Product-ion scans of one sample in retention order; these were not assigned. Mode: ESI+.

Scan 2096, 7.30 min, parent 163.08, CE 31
peak_mz: 89.08; height: 288 / peak_mz: 101.10; height: 72 / peak_mz: 103.07; height: 30 / peak_mz: 107.13; height: 999 / peak_mz: 117.06; height: 288 / peak_mz: 118.01; height: 27 / peak_mz: 119.06; height: 76 / peak_mz: 121.16; height: 38 / peak_mz: 127.05; height: 54 / peak_mz: 131.02; height: 58 / peak_mz: 131.98; height: 66 / peak_mz: 134.05; height: 48 / peak_mz: 135.06; height: 88 / peak_mz: 135.98; height: 66 / peak_mz: 144.07; height: 181 / peak_mz: 145.11; height: 366 / peak_mz: 145.97; height: 472 / peak_mz: 147.14; height: 72

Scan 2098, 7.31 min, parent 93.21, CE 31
peak_mz: 57.16; height: 65 / peak_mz: 75.12; height: 999

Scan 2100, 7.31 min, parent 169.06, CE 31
peak_mz: 107.21; height: 74 / peak_mz: 109.13; height: 104 / peak_mz: 122.10; height: 30 / peak_mz: 123.13; height: 134 / peak_mz: 124.07; height: 26 / peak_mz: 125.00; height: 26 / peak_mz: 126.07; height: 32 / peak_mz: 140.29; height: 89 / peak_mz: 141.18; height: 560 / peak_mz: 150.32; height: 194 / peak_mz: 151.13; height: 999 / peak_mz: 152.17; height: 56

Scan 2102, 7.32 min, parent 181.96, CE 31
peak_mz: 133.15; height: 488 / peak_mz: 134.13; height: 999 / peak_mz: 135.12; height: 398 / peak_mz: 136.11; height: 62 / peak_mz: 140.18; height: 28 / peak_mz: 153.07; height: 47 / peak_mz: 154.11; height: 109 / peak_mz: 162.07; height: 51 / peak_mz: 163.25; height: 149 / peak_mz: 163.98; height: 426 / peak_mz: 165.12; height: 24

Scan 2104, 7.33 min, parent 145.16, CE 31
peak_mz: 85.12; height: 723 / peak_mz: 86.18; height: 53 / peak_mz: 99.04; height: 257 / peak_mz: 102.00; height: 30 / peak_mz: 103.18; height: 38 / peak_mz: 127.04; height: 999

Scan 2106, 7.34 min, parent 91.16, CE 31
peak_mz: 73.05; height: 999 / peak_mz: 75.27; height: 21

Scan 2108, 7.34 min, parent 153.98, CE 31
peak_mz: 93.19; height: 53 / peak_mz: 95.19; height: 85 / peak_mz: 97.12; height: 23 / peak_mz: 107.08; height: 84 / peak_mz: 108.12; height: 31 / peak_mz: 109.19; height: 142 / peak_mz: 110.18; height: 25 / peak_mz: 121.14; height: 60 / peak_mz: 125.11; height: 73 / peak_mz: 126.18; height: 46 / peak_mz: 135.11; height: 359 / peak_mz: 135.98; height: 999 / peak_mz: 137.16; height: 38

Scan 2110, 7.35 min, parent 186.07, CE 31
peak_mz: 77.13; height: 71 / peak_mz: 95.09; height: 72 / peak_mz: 104.18; height: 88 / peak_mz: 110.11; height: 370 / peak_mz: 111.19; height: 47 / peak_mz: 120.02; height: 141 / peak_mz: 123.16; height: 54 / peak_mz: 126.17; height: 53 / peak_mz: 139.16; height: 92 / peak_mz: 140.17; height: 73 / peak_mz: 142.93; height: 184 / peak_mz: 151.19; height: 43 / peak_mz: 157.09; height: 132 / peak_mz: 158.18; height: 56 / peak_mz: 167.10; height: 387 / peak_mz: 168.21; height: 286 / peak_mz: 169.12; height: 322 / peak_mz: 170.04; height: 999

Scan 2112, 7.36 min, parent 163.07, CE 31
peak_mz: 89.07; height: 304 / peak_mz: 101.15; height: 67 / peak_mz: 107.06; height: 999 / peak_mz: 116.10; height: 36 / peak_mz: 117.05; height: 280 / peak_mz: 118.00; height: 45 / peak_mz: 119.10; height: 90 / peak_mz: 121.07; height: 35 / peak_mz: 127.02; height: 54 / peak_mz: 131.09; height: 113 / peak_mz: 131.98; height: 148 / peak_mz: 133.98; height: 106 / peak_mz: 135.09; height: 96 / peak_mz: 136.09; height: 62 / peak_mz: 144.01; height: 137 / peak_mz: 145.02; height: 341 / peak_mz: 145.95; height: 419 / peak_mz: 147.17; height: 87

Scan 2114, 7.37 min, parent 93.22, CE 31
peak_mz: 57.18; height: 93 / peak_mz: 75.07; height: 999

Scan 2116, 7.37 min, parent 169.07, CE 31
peak_mz: 107.17; height: 70 / peak_mz: 109.15; height: 74 / peak_mz: 123.12; height: 142 / peak_mz: 124.15; height: 23 / peak_mz: 126.16; height: 28 / peak_mz: 140.17; height: 80 / peak_mz: 141.09; height: 481 / peak_mz: 150.24; height: 131 / peak_mz: 151.09; height: 999 / peak_mz: 152.06; height: 50

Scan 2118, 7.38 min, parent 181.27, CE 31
peak_mz: 133.10; height: 488 / peak_mz: 134.14; height: 999 / peak_mz: 135.14; height: 338 / peak_mz: 136.20; height: 38 / peak_mz: 149.03; height: 49 / peak_mz: 152.07; height: 67 / peak_mz: 153.11; height: 42 / peak_mz: 154.08; height: 73 / peak_mz: 162.20; height: 69 / peak_mz: 163.12; height: 132 / peak_mz: 164.11; height: 64

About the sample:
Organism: Rattus norvegicus
Acquired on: Thermo Q Exactive Orbitrap
Method: positive mode, reversed phase C18-PFP
Material: brain tissue
Sample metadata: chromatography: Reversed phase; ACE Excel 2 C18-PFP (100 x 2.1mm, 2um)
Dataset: Cocaine administration and withdrawal
